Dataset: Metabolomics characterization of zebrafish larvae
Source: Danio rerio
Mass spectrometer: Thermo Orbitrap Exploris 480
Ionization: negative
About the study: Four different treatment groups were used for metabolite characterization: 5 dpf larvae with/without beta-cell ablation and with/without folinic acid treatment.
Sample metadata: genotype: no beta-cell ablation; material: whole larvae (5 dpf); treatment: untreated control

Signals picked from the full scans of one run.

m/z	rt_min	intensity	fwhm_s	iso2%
107.054	5.28	1.1e5	16	-
136.028	5.30	1.9e5	17	-
230.065	5.30	6.5e4	18	-
135.024	5.31	8.6e4	9	-
452.105	5.31	7.0e4	11	-
89.024	5.33	3.2e5	3	-
195.087	5.33	1.2e5	17	-
99.030	5.33	1.2e5	17	-
171.043	5.33	1.0e5	14	-
109.041	5.34	2.6e5	70	-
85.030	5.34	2.1e5	36	-
103.004	5.34	1.6e5	29	-
204.023	5.34	9.0e4	16	-
235.046	5.35	3.7e5	36	-
589.176	5.35	2.7e5	11	-
279.039	5.35	1.8e5	19	-
330.061	5.35	1.4e5	16	-
180.034	5.35	1.1e5	13	-
113.989	5.35	7.0e4	7	-
744.566	5.36	3.6e5	32	-
178.072	5.36	3.0e5	18	-
296.090	5.36	1.9e5	22	-
182.075	5.36	1.0e5	11	-
294.063	5.36	8.5e4	11	-
362.072	5.36	7.3e4	13	-
216.053	5.38	9.1e4	18	-
825.547	5.40	2.8e5	29	-
748.568	5.40	1.6e5	26	-
736.492	5.40	1.4e5	43	-
394.099	5.40	1.4e5	12	-
761.582	5.40	1.3e5	22	-
314.209	5.40	1.2e5	18	-
239.078	5.40	8.7e4	17	-
352.043	5.40	6.4e4	12	-
745.569	5.41	1.4e5	33	-
590.179	5.41	7.6e4	11	-
92.034	5.42	4.4e5	4	-
104.043	5.42	3.1e5	24	-
73.029	5.42	2.8e5	14	-
252.063	5.43	1.3e5	14	-
410.095	5.43	1.0e5	31	-
215.073	5.44	8.2e4	12	-
362.108	5.44	6.7e4	11	-
120.032	5.45	2.3e5	38	-
529.155	5.45	1.3e5	18	-
80.002	5.45	1.1e5	43	-
272.056	5.46	4.5e5	29	-
89.007	5.46	1.9e5	17	-
299.075	5.46	1.9e5	20	-
290.063	5.46	1.5e5	17	-
160.038	5.46	8.8e4	14	-
95.025	5.49	3.2e5	79	-
141.989	5.49	1.4e5	15	-
297.059	5.49	8.7e4	15	-
297.092	5.49	7.8e4	19	-
243.062	5.50	6.5e5	22	-
236.095	5.50	5.8e5	25	-
254.087	5.50	4.8e5	22	-
236.099	5.50	2.5e5	19	-
261.128	5.50	1.6e5	14	-
192.053	5.50	1.6e5	23	-
553.152	5.50	9.8e4	10	-
422.114	5.50	9.6e4	21	-
305.070	5.50	8.3e4	16	-
838.560	5.51	2.0e5	24	27
475.170	5.51	1.4e5	18	-
826.552	5.51	1.4e5	20	-
201.058	5.51	1.3e5	12	-
236.050	5.51	9.1e4	13	-
191.045	5.51	7.0e4	22	-
264.074	5.53	2.6e5	23	-
274.052	5.53	1.5e5	26	-
457.134	5.53	9.7e4	14	-
103.015	5.54	1.0e5	11	-
79.030	5.55	6.3e5	7	-
289.068	5.55	9.4e4	22	-
219.087	5.55	7.9e4	22	-
333.094	5.55	7.0e4	15	-
286.068	5.55	6.7e4	22	-
471.149	5.57	5.4e5	19	-
104.025	5.57	4.0e5	56	-
281.051	5.57	2.2e5	24	-
318.082	5.57	9.8e4	9	-
253.083	5.57	9.5e4	22	-
737.495	5.57	8.5e4	29	-
286.127	5.57	8.3e4	22	-
238.085	5.58	5.3e5	26	-
326.111	5.58	2.4e5	16	-
235.060	5.58	1.9e5	26	-
495.147	5.58	1.7e5	22	-
218.068	5.58	9.3e4	18	-
344.118	5.58	8.1e4	15	-
91.029	5.59	9.1e4	21	-
469.134	5.60	9.2e4	16	-
824.544	5.61	3.3e5	58	-
300.092	5.61	8.7e4	22	-
232.924	5.61	8.4e4	5	-
533.176	5.61	7.7e4	17	-
263.041	5.61	7.2e4	25	-
348.092	5.62	1.1e5	23	-
